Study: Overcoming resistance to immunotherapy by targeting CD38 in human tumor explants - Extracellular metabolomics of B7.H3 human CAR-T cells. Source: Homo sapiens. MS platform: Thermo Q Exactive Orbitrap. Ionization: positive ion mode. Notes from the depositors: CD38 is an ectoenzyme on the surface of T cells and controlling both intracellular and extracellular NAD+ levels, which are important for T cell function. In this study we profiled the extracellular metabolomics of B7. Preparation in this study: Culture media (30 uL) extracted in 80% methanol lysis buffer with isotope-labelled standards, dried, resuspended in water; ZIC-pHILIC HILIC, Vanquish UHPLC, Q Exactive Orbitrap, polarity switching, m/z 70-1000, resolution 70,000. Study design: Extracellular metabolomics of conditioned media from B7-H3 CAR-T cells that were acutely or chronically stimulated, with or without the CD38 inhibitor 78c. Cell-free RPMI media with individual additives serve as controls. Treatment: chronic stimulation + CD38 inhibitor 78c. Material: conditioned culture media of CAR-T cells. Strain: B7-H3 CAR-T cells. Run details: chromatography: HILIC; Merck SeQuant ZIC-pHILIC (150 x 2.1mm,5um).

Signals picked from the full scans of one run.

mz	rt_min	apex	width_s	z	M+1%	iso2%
269.026	9.93	1.3e6	15	-	-	-
177.101	9.93	1.0e6	12	-	-	-
912.531	9.93	7.7e5	12	-	-	-
249.145	9.95	2.5e6	13	1	12	-
160.074	9.95	5.2e5	13	-	-	-
319.161	9.97	2.1e6	15	-	-	-
154.050	9.97	9.0e5	10	-	-	-
285.119	9.99	1.9e6	13	-	-	-
332.193	9.99	1.1e6	10	-	-	-
271.140	9.99	8.3e5	15	-	-	-
912.665	9.99	5.7e5	6	-	-	-
246.156	9.99	4.3e5	12	-	-	-
340.028	9.99	3.9e5	17	-	-	-
950.820	9.99	3.9e5	10	-	-	-
241.130	10.01	2.3e6	14	1	9	-
194.085	10.01	9.2e5	73	-	-	-
218.114	10.01	6.9e5	9	-	-	-
303.067	10.01	5.4e5	6	-	-	-
219.134	10.01	5.1e5	12	-	-	-
245.077	10.01	4.5e5	10	-	-	-
309.129	10.03	2.7e6	6	-	-	-
259.140	10.03	2.1e6	13	1	13	-
202.071	10.03	1.3e6	13	-	-	-
178.009	10.03	1.3e6	12	-	-	-
273.003	10.03	1.3e6	9	-	-	-
342.140	10.03	1.0e6	6	-	-	-
356.155	10.03	7.8e5	14	-	-	-
200.056	10.03	4.9e5	12	-	-	-
327.076	10.03	4.3e5	12	-	-	-
274.103	10.03	3.8e5	23	-	-	-
139.055	10.05	3.0e6	9	-	-	-
238.092	10.05	2.3e6	13	-	-	-
177.062	10.05	2.1e6	8	-	-	-
74.024	10.05	2.0e6	9	-	-	-
252.134	10.05	8.6e5	15	-	-	-
157.061	10.05	6.8e5	12	-	-	-
289.052	10.05	6.7e5	8	-	-	-
263.087	10.05	4.9e5	16	-	-	-
197.041	10.05	4.9e5	10	-	-	-
92.046	10.05	4.1e5	10	-	-	-
311.034	10.05	3.9e5	6	-	-	-
302.146	10.05	3.8e5	25	-	-	-
912.864	10.05	3.7e5	10	-	-	-
215.018	10.07	9.7e5	9	-	-	-
260.074	10.07	8.3e5	15	-	-	-
144.982	10.07	7.7e5	96	-	-	-
329.062	10.07	4.7e5	16	-	-	-
83.060	10.09	3.0e6	74	-	-	-
218.150	10.09	5.4e5	13	-	-	-
154.098	10.09	4.9e5	32	-	-	-
155.107	10.09	3.9e5	122	-	-	-
275.088	10.13	8.9e5	17	-	-	-
74.097	10.13	8.7e5	126	-	-	-
204.098	10.13	5.0e5	13	-	-	-
279.119	10.13	4.2e5	14	-	-	-
191.139	10.13	3.5e5	14	-	-	-
321.093	10.14	2.2e6	13	1	12	-
201.087	10.14	6.5e5	14	-	-	-
273.120	10.16	2.5e6	15	1	12	-
278.148	10.16	3.4e5	10	-	-	-
335.156	10.20	1.2e6	16	-	-	-
287.110	10.20	7.1e5	12	-	-	-
292.027	10.20	5.5e5	16	-	-	-
164.056	10.20	4.2e5	29	-	-	-
234.109	10.22	2.5e6	15	1	9	-
250.092	10.22	2.4e6	15	1	10	-
210.035	10.22	1.1e6	15	-	-	-
271.104	10.22	9.4e5	13	-	-	-
148.072	10.22	7.1e5	12	-	-	-
273.130	10.22	5.2e5	12	-	-	-
124.041	10.22	3.8e5	56	-	-	-
232.129	10.22	3.7e5	10	-	-	-
141.051	10.22	3.6e5	69	-	-	-
324.059	10.24	1.3e6	15	1	17	-
172.072	10.24	7.2e5	12	-	-	-
192.033	10.24	6.8e5	17	-	-	-
279.155	10.24	5.5e5	17	-	-	-
407.189	10.24	4.3e5	66	-	-	-
190.119	10.24	4.2e5	12	-	-	-
250.155	10.24	3.9e5	16	-	-	-
332.095	10.24	3.5e5	13	-	-	-
292.103	10.26	2.7e6	15	1	12	-
244.049	10.26	6.3e5	15	-	-	-
166.127	10.26	4.4e5	20	-	-	-
263.135	10.28	2.4e6	13	1	11	-
275.135	10.28	1.9e6	13	1	11	-
188.053	10.28	1.4e6	15	-	-	-
175.083	10.28	1.2e6	12	-	-	-
190.082	10.28	7.6e5	10	-	-	-
192.068	10.28	7.0e5	18	-	-	-
383.085	10.28	6.6e5	10	-	-	-
339.121	10.28	5.0e5	16	-	-	-
343.161	10.28	3.6e5	12	-	-	-
270.045	10.30	3.2e6	17	-	-	-
298.101	10.30	1.7e6	9	-	-	-
255.047	10.30	1.7e6	13	-	-	-
234.077	10.30	1.2e6	35	-	-	-
277.029	10.30	8.0e5	10	-	-	-
269.048	10.30	7.8e5	18	-	-	-
314.075	10.30	6.5e5	9	-	-	-
361.103	10.30	5.7e5	12	-	-	-
109.101	10.30	5.2e5	55	-	-	-
199.072	10.30	3.6e5	22	-	-	-
122.027	10.30	3.5e5	8	-	-	-
167.068	10.32	9.5e5	18	-	-	-
112.051	10.32	8.9e5	16	-	-	-
247.129	10.32	5.5e5	9	-	-	-
263.088	10.32	5.0e5	20	-	-	-
348.022	10.32	4.3e5	20	-	-	-
176.056	10.34	1.7e6	12	-	-	-
248.124	10.34	1.6e6	23	1	11	-
304.187	10.34	7.4e5	10	-	-	-
206.114	10.34	3.5e5	14	-	-	-
300.645	10.36	1.9e6	106	-	-	-
305.146	10.36	8.9e5	20	-	-	-
245.113	10.36	6.2e5	12	-	-	-
320.035	10.36	6.0e5	16	-	-	-
302.098	10.38	2.0e6	16	1	13	-
262.038	10.38	1.9e6	14	1	10	-
190.108	10.38	1.2e6	74	-	-	-
294.130	10.38	5.3e5	25	-	-	-
316.125	10.38	5.1e5	14	-	-	-
176.067	10.39	3.8e6	10	1	6	-
360.150	10.39	1.3e6	22	1	15	-
202.180	10.39	5.4e5	142	-	-	-
320.109	10.41	7.0e5	13	-	-	-
303.082	10.43	8.6e5	12	-	-	-
170.056	10.43	5.7e5	10	-	-	-
329.047	10.43	3.6e5	10	-	-	-
298.053	10.45	3.4e6	16	1	8	10
236.077	10.45	7.0e5	10	-	-	-
235.057	10.45	5.1e5	14	-	-	-
188.067	10.45	4.9e5	10	-	-	-
191.067	10.47	1.5e6	15	-	-	-
317.146	10.47	9.8e5	15	-	-	-
342.140	10.47	6.2e5	14	-	-	-
255.009	10.47	5.5e5	13	-	-	-
290.124	10.47	4.7e5	45	-	-	-
254.087	10.47	4.4e5	8	-	-	-
303.130	10.47	3.7e5	16	-	-	-
173.056	10.47	3.7e5	14	-	-	-
146.981	10.47	3.5e5	72	-	-	-
258.061	10.47	3.5e5	20	-	-	-
210.061	10.49	9.6e5	16	-	-	-
257.077	10.49	7.0e5	9	-	-	-
215.114	10.49	5.1e5	13	-	-	-
338.119	10.51	9.2e5	22	-	-	-
318.130	10.51	4.6e5	14	-	-	-
268.103	10.51	4.4e5	22	-	-	-
289.151	10.51	4.1e5	16	-	-	-
307.161	10.51	3.8e5	20	-	-	-
247.092	10.53	4.1e5	50	-	-	-
327.140	10.53	3.5e5	16	-	-	-
231.098	10.55	2.8e6	14	1	9	-
278.987	10.55	2.6e6	9	1	8	12
241.021	10.55	1.3e6	13	-	-	-
74.024	10.55	7.7e5	6	-	-	-
172.108	10.55	7.5e5	17	-	-	-
155.082	10.57	3.3e6	20	1	8	-
309.129	10.57	3.1e6	15	-	-	-
304.027	10.57	9.1e5	8	-	-	-
284.995	10.57	8.6e5	12	-	-	-
282.145	10.57	7.1e5	12	-	-	-
261.156	10.57	6.8e5	8	-	-	-
481.055	10.57	6.6e5	8	-	-	-
168.138	10.57	5.5e5	105	-	-	-
525.021	10.57	5.1e5	7	-	-	-
503.023	10.57	3.8e5	6	-	-	-
235.093	10.59	3.8e6	10	1	9	-
151.984	10.59	2.1e6	9	-	-	-
195.026	10.59	8.0e5	10	-	-	-
285.021	10.59	7.4e5	12	-	-	-
245.023	10.59	6.2e5	10	-	-	-
177.999	10.59	6.0e5	13	-	-	-
271.027	10.59	4.0e5	9	-	-	-
187.071	10.59	3.5e5	12	-	-	-
120.011	10.61	1.4e6	12	-	-	-
318.202	10.61	1.3e6	9	1	17	-
153.999	10.61	5.7e5	10	-	-	-
319.161	10.63	1.2e6	10	1	12	-
196.010	10.63	3.6e5	10	-	-	-
248.042	10.63	3.6e5	9	-	-	-
278.087	10.64	2.7e6	14	1	10	-
296.098	10.64	2.7e6	13	1	10	-
293.098	10.64	2.3e6	8	1	15	-
331.125	10.64	6.5e5	9	-	-	-
206.066	10.64	5.8e5	14	-	-	-
127.050	10.64	5.7e5	21	-	-	-
351.103	10.64	4.8e5	6	-	-	-
262.103	10.66	1.4e6	12	-	-	-
192.050	10.66	7.5e5	21	-	-	-
207.061	10.66	6.0e5	24	-	-	-
276.155	10.66	5.4e5	15	-	-	-
212.056	10.66	5.4e5	9	-	-	-
203.007	10.68	1.0e6	24	1	11	15
656.885	10.68	8.7e5	7	1	18	-
201.051	10.68	7.1e5	9	-	-	-
304.103	10.68	5.5e5	43	-	-	-
218.066	10.68	3.5e5	24	-	-	-
112.039	10.70	9.0e5	12	-	-	-
